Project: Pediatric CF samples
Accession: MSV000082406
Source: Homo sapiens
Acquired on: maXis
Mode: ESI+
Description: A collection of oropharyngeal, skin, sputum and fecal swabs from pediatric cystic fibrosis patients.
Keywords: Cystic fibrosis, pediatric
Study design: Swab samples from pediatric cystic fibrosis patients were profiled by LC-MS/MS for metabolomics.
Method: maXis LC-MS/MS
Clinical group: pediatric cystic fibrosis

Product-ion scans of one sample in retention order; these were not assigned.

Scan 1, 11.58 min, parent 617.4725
strong (>30%): 227.1987
medium (5-30%): 228.2031 259.1624 261.1443 283.2664 303.1930 307.1927 309.2745 310.2818 319.1881 615.4664 617.4708
weak (<5%): 145.1035 305.1829

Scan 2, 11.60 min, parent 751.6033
strong (>30%): 751.6038
medium (5-30%): 309.2774 310.2797 311.2887 749.6088
weak (<5%): 83.0876 95.0865 133.0850 143.0898 203.0570 227.2065 295.1940 353.3081 361.2784 397.2668 411.3509 469.2473 469.2993 471.3074 533.3258 748.5480 749.5045

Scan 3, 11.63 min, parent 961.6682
strong (>30%): 117.0900 957.6868 958.1812 958.6949 959.1901 959.6566 961.6724
medium (5-30%): 157.1179 175.1310 186.1217 215.1433 233.1706 235.1579 244.1638 273.1840 389.2666 447.2869 621.4201 737.4991 738.5243 795.5428 960.1610

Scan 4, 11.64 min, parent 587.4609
strong (>30%): 283.2606 303.1905
medium (5-30%): 131.0821 261.1476 275.1615 284.2626 301.1765 302.1773 304.1934 585.4399 587.4615
weak (<5%): 474.3174

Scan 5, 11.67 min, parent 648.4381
strong (>30%): 337.1022 648.4394
medium (5-30%): 115.0772 117.0914 157.1243 175.1324 233.1703 331.2070 338.1048 380.2414 389.2499 447.2874 448.2929 467.2993 505.3349 563.3702 621.4166 622.4213 645.4915
weak (<5%): 313.1976 371.2401 409.2620

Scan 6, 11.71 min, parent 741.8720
strong (>30%): 117.0909 157.1211 175.1317 215.1461 233.1734 244.1649 273.1830 349.2574 380.2486 389.2486 411.3589 447.2941 505.3253 563.3752 621.4193 676.5807 737.5043 738.5025 739.5680 739.6023
medium (5-30%): 176.1360 309.2737

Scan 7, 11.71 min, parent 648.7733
strong (>30%): 337.1036
medium (5-30%): 117.0897 157.1250 175.1348 186.1243 233.1736 273.1880 331.2120 338.1035 380.2427 389.2477 409.2657 438.2871 447.2952 448.2980 467.3069 496.3331 505.3359 563.3746 621.4185 646.5053 648.7745

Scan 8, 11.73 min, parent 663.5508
strong (>30%): 663.5494
medium (5-30%): 227.1956
weak (<5%): 125.0998 158.9635 159.1181 167.1051 221.1341 242.2203 309.2783 310.2798 311.2951 312.2872 325.1901 365.1333 375.2486 376.2489 379.2559 385.2354 389.2524 506.3486 660.5012 661.5034

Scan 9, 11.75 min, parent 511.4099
strong (>30%): 227.1397 511.4077
medium (5-30%): 228.1439 240.2696 422.4637

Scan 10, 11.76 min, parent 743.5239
strong (>30%): 115.0747 117.0905 157.1202 175.1331 186.1210 233.1747 244.1688 247.8272 273.1841 309.2757 337.1059 389.2512 447.2910 505.3302 563.3713 621.4097 676.5800 679.4600 737.4979 741.5530
medium (5-30%): 255.1562 564.3807

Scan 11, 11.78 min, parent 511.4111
strong (>30%): 227.1385 511.4128
medium (5-30%): 228.1412

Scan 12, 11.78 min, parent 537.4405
strong (>30%): 537.4460
medium (5-30%): 227.1392 228.1410
weak (<5%): 91.0545 104.0064 190.0211 193.0841 228.1986 245.1824 250.2498 256.2625 262.2520 269.2962 282.2748 333.2740 449.1795 518.5402 535.3625 535.4084

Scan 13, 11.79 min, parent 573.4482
strong (>30%): 227.2003 233.1136 573.4469
medium (5-30%): 259.1226 261.1093 261.1432 291.1940 292.1955 337.1076 365.1414 571.4344
weak (<5%): 158.9630

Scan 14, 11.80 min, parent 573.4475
strong (>30%): 227.1998 233.1133 573.4473
medium (5-30%): 260.1331 261.1432 263.1632 269.2439 289.1781 291.1920 337.1090 365.1328 571.4368
weak (<5%): 97.1015 261.0411 338.1018

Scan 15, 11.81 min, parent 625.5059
strong (>30%): 317.1751 625.5025
medium (5-30%): 97.1027 112.0823 128.0847 147.1216 183.1002 195.1016 283.1658 295.1803 311.1948 325.2061 341.2067 343.2270 365.1265 397.2800 471.3825 472.3779 621.5388 622.5413 623.4750 623.5109

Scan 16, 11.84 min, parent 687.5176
strong (>30%): 403.2427 685.4963 687.5240
medium (5-30%): 159.1146 167.0746 197.1204 222.1368 247.1319 283.2629 295.2639 297.2899 309.2789 371.2522 373.1948 397.3173 401.2328 404.2471 427.3670 487.8320 503.4165 683.5263 684.5521

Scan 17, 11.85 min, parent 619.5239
strong (>30%): 619.5229
medium (5-30%): 99.0421 227.1989 228.2019 305.1711 310.2763 617.4817
weak (<5%): 119.0833 149.1293 159.1165 165.0893 209.1069 209.1928 210.1255 211.0911 243.1717 306.1748 309.2740 312.2963 319.1830 338.1075 616.4175

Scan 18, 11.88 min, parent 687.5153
strong (>30%): 401.2259 403.2426 685.4920 687.5131
medium (5-30%): 105.0683 120.9872 133.0870 177.1043 199.1644 264.1112 277.1851 281.2468 283.2950 311.3246 339.3231 404.2458 417.2994 501.3843 525.8599 569.4603 683.5586 684.5298

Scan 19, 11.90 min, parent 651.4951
strong (>30%): 337.1026 648.4398 648.7751
medium (5-30%): 338.1062 367.2281 371.2513 648.1039 649.1068 649.4382 649.7806 651.4901

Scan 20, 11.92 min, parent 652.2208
strong (>30%): 337.1031
medium (5-30%): 338.1066 648.4425 648.7744 649.1093

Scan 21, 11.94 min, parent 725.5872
strong (>30%): 283.2625 723.5901 725.5946
medium (5-30%): 81.0728 121.1027 133.1032 170.0192 195.1015 338.1039 369.3399 379.3163 397.3882 411.3620 413.2534 415.2090 443.2703 443.3205 474.3663 501.4032 655.5153 722.5792 722.6205

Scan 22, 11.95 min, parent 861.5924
strong (>30%): 792.5967 793.5970
medium (5-30%): 133.1034 135.1203 291.2186 333.1994 495.3068 496.3408 547.3647 549.3754 549.4306 581.4202 642.3737 680.6132 794.5956 803.8987 853.5906 857.6575 858.6411 859.6155 859.7106 861.6020

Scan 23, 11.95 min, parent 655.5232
strong (>30%): 309.2784
medium (5-30%): 310.2793 337.1043 338.1047 345.1970 371.2536 373.2313 511.4021 652.5573 653.5236 655.5188

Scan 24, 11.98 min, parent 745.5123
strong (>30%): 117.0910 186.1206 233.1746 309.2755 310.2817 447.2935 467.3091 505.3391 563.3757 676.5829 737.5063 743.5701 745.5029
medium (5-30%): 273.1861 380.2437 389.2473 409.2622 438.2885 496.8211 525.8351 583.3929 583.8906

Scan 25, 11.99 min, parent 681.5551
strong (>30%): 337.1023 365.1331 681.5611
medium (5-30%): 283.2637 338.1038 366.1353 395.2487 397.2698 679.5422
weak (<5%): 367.1405

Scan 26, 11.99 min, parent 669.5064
strong (>30%): 281.1337 365.1348 385.2321 386.2338 666.5618 667.1067 669.5009
medium (5-30%): 163.1487 226.9482 263.1228 279.1897 281.1621 325.1972 389.2303 412.3621 648.1071 648.4292 648.7689 666.7814 667.4669 667.5305 667.5625

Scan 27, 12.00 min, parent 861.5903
strong (>30%): 792.5906 793.6027
medium (5-30%): 95.0472 99.0408 149.1382 173.0969 263.2157 325.2148 377.0910 413.3434 443.3527 467.3063 523.4141 545.3587 549.4202 680.6288 853.5770 857.6185 857.6571 858.6696 859.6346 861.5789

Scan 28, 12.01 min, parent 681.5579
strong (>30%): 337.1043 365.1335 681.5577
medium (5-30%): 283.2558 338.1087 366.1377 367.1408 395.2546 679.5405

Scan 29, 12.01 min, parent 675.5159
strong (>30%): 283.2617 337.1024 365.1328 675.5140
medium (5-30%): 263.2365 284.2641 307.2652 333.1675 366.1397 563.3912 563.4249 629.4756 673.5002
weak (<5%): 163.0777 167.0664 226.9514 345.2059 359.2099 389.2253 417.2529 605.5215 672.5143

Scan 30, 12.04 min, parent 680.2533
strong (>30%): 337.1030 365.1352
medium (5-30%): 283.2590 338.1081 366.1394 395.2546
weak (<5%): 284.2661 367.1405 397.2753

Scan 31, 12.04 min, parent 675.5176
strong (>30%): 283.2634 337.1024 365.1367 675.5169
medium (5-30%): 109.0658 135.1198 177.1240 283.2340 284.2654 309.2722 325.2747 333.1681 359.2189 361.1956 377.3102 389.2356 395.2567 563.3877 673.5117
weak (<5%): 149.1286 201.1270 335.1841

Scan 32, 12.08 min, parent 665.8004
strong (>30%): 663.5528
medium (5-30%): 175.1320 233.1725 291.2179 365.1320 389.2556 447.2904 505.3316 563.3723
weak (<5%): 117.0903 621.4193

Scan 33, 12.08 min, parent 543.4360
strong (>30%): 259.1648
medium (5-30%): 101.0578 119.0816 135.1185 200.9492 201.0879 215.1036 226.9438 247.1572 260.1684 270.9958 283.2640 325.1932 337.0998 388.2455 415.1993 430.0981 473.3110 541.4267 543.4438
weak (<5%): 212.1024 266.1668

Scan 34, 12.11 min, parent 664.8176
strong (>30%): 115.0753 117.0901 175.1343 176.1393 233.1771 310.2812 325.2015 331.2109 365.1347 409.2602 445.2781 447.2886 448.2901 503.3162 505.3365 525.3552 563.3714 564.3795 619.3981
medium (5-30%): 244.1618 437.2820 621.4200

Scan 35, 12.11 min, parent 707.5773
strong (>30%): 365.1338 707.5771
medium (5-30%): 207.1344 309.2776 310.2793 311.2903 312.2928 366.1412 453.2941 704.6050
weak (<5%): 226.9495 423.3372 705.5184

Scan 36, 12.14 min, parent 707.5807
strong (>30%): 365.1357 707.5753
medium (5-30%): 207.1377 309.2782 311.2904 366.1417 397.2688 453.2983 704.5424
weak (<5%): 95.0856 147.0943 152.1106 158.9668 165.0851 199.1311 310.2774 313.3058 427.2794 705.6073

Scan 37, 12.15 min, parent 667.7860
strong (>30%): 117.0907 233.1774 447.2908 621.4211 664.5527 665.5607 667.7853
medium (5-30%): 157.1203 175.1339 186.1242 291.2135 383.2208 389.2489 438.2797 438.7911 448.2937 467.3128 505.3337 511.4098 512.4144 563.3700 564.3775

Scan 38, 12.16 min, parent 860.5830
strong (>30%): 792.5959 793.6006
medium (5-30%): 133.1022 135.1207 184.9788 227.1765 292.2467 311.2180 317.2174 425.3944 479.3586 523.4149 544.4352 554.8745 621.4114 791.9039 793.5364 794.5997 814.5673 856.6339 857.6769 858.6155

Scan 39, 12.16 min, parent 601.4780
strong (>30%): 261.1441 601.4843
medium (5-30%): 111.0786 119.0831 123.0717 135.1125 162.1357 177.1261 262.1501 263.1497 271.2361 279.1482 289.1795 301.1761 303.1942 304.1931 309.2793 315.0952 318.1725 365.1294 548.7547 599.4656

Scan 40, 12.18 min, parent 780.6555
strong (>30%): 255.2297
medium (5-30%): 105.0712 184.0715 256.2336 283.2638 284.2613 298.2857 299.2534 315.2885 429.3725 778.5827 780.6446
weak (<5%): 183.2149 233.1761 235.1383 305.2079

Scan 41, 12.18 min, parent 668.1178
strong (>30%): 117.0924 175.1314 186.1255 233.1746 313.1955 365.1307 380.2476 389.2507 409.2632 438.2839 447.2913 505.3303 511.4109 563.3719 622.4180 664.5554 665.5588 666.5689 668.1219
medium (5-30%): 244.1666 371.2346 621.4104

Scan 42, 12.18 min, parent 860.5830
strong (>30%): 792.5912 793.5915
medium (5-30%): 109.0996 149.1001 186.1266 216.9287 235.1680 317.2375 337.0983 353.2437 380.2430 381.3046 409.2628 543.4351 548.4127 662.6064 791.5746 794.6009 814.5651 857.6691 860.5889
weak (<5%): 133.0408

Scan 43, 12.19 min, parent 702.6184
strong (>30%): 309.2748
medium (5-30%): 127.1107 209.1204 226.9496 233.0709 239.1501 265.2516 283.1753 283.2592 309.2386 310.2793 311.2911 319.1873 338.2191 365.1325 387.2515 416.2825 631.4685 699.4339 699.5145 699.5623 700.5215

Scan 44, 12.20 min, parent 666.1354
strong (>30%): 663.5521 664.5539
medium (5-30%): 115.0740 117.0918 157.1202 175.1325 186.1243 215.1409 233.1740 244.1656 273.1843 291.2184 313.1971 380.2440 389.2494 445.2758 447.2926 467.3068 505.3340 563.3726 564.3741 621.4158

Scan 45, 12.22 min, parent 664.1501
strong (>30%): 117.0903 157.1221 175.1326 186.1232 233.1749 291.2166 389.2496 409.2657 447.2938 505.3342 563.3786 621.4183
medium (5-30%): 244.1642 302.2063 349.2567 371.2384 438.2853 438.7938 445.2698 467.3063 506.3391 622.4233

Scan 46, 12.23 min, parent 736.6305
strong (>30%): 255.2318
medium (5-30%): 256.2338 283.2633 297.2746 397.3062 453.3029 602.5082 733.5490 733.5989 736.6359
weak (<5%): 226.9503 257.2363 299.2658 411.3664

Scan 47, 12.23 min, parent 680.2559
strong (>30%): 337.1042 365.1356
medium (5-30%): 283.2629 284.2643 338.1071 366.1406

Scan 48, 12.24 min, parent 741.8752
strong (>30%): 157.1213 175.1369 233.1808 397.3792 563.3720 739.5436 739.6048
medium (5-30%): 117.0916 159.1368 215.1806 232.0033 291.2201 351.7265 409.2688 438.7773 447.2905 467.3119 505.3287 602.5156 621.4134 679.4650 738.5974

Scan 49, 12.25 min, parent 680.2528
strong (>30%): 337.1045 365.1350 366.1376
medium (5-30%): 283.2607 284.2677 338.1074

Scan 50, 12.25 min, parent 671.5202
strong (>30%): 387.2499 602.5038 667.7805 668.1223 668.4508 668.7922 671.5212
medium (5-30%): 151.1111 263.1240 275.1687 281.1382 309.2832 359.2079 365.1276 375.2476 385.2298 388.2513 563.3854 667.4506 667.4845 669.4993 669.5842

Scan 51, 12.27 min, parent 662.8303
strong (>30%): 117.0900 157.1203 175.1323 186.1239 215.1441 233.1730 291.2163 309.2766 310.2809 389.2500 438.2843 447.2900 467.3042 505.3333 563.3752 621.4172 622.4134
medium (5-30%): 244.1641 302.2043 311.2901 409.2589 448.2919

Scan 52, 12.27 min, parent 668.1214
strong (>30%): 233.1751 380.2447 389.2490 447.2927 505.3334 563.3738 621.4119 664.5519 668.1198
medium (5-30%): 117.0905 175.1301 186.1241 215.1433 273.1826 409.2646 438.2831 467.3043 496.3261 506.3368 622.4143 665.5571 666.5558

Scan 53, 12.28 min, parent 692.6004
strong (>30%): 255.2308 283.2624
medium (5-30%): 133.0853 147.1147 165.0890 169.1006 173.1329 239.1575 256.2298 284.2680 297.1092 297.2834 298.2798 372.3235 397.2884 409.2621 554.9409 627.4371 667.4485 667.7874 668.4587 689.5116

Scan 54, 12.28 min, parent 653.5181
strong (>30%): 337.1020
medium (5-30%): 338.1067 369.2392 651.5479

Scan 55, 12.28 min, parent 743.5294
strong (>30%): 741.5800
medium (5-30%): 117.0918 157.1233 215.1423 215.1639 233.1752 286.8618 291.2274 343.7209 351.2173 371.2456 409.2633 411.3584 418.3131 455.3144 496.3297 563.3718 679.4553 737.4906 738.4965 739.6211 740.5825

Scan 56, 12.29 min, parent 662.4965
strong (>30%): 115.0747 117.0906 175.1323 186.1233 215.1447 233.1732 309.2768 310.2827 389.2502 438.2822 447.2909 505.3355 563.3732 621.4130
medium (5-30%): 157.1218 244.1639 251.1844 273.1877 291.2168 302.2041 311.2914 496.3296

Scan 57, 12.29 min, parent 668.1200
strong (>30%): 175.1305 186.1235 233.1738 389.2489 438.2887 447.2888 505.3333 563.3752 664.5565 665.5566 668.1215
medium (5-30%): 99.0796 117.0910 244.1645 380.2491 380.7451 409.2633 467.3067 467.8130 564.3781 621.4151 622.4227

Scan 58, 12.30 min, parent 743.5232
strong (>30%): 741.5831
medium (5-30%): 115.0733 117.0894 175.1347 226.9539 233.1743 307.2634 397.3801 409.2646 447.2976 505.3378 563.3719 737.5041 739.5976 740.6096 741.5025
weak (<5%): 159.1030 387.2404 676.5756 679.4642 739.5454 740.5643

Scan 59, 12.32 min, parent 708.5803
strong (>30%): 365.1337
medium (5-30%): 297.1682 343.2204 361.2371 366.1385 367.1358 427.2863 705.6119 708.5720
weak (<5%): 153.0898 175.1357 267.1607 705.5271 706.5981

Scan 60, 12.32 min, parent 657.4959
strong (>30%): 309.2774
medium (5-30%): 117.0900 175.1328 310.2811 311.2913 343.2237 505.3296 654.5235 655.4877 655.5322 657.4987
weak (<5%): 157.1216 233.1753 447.3040
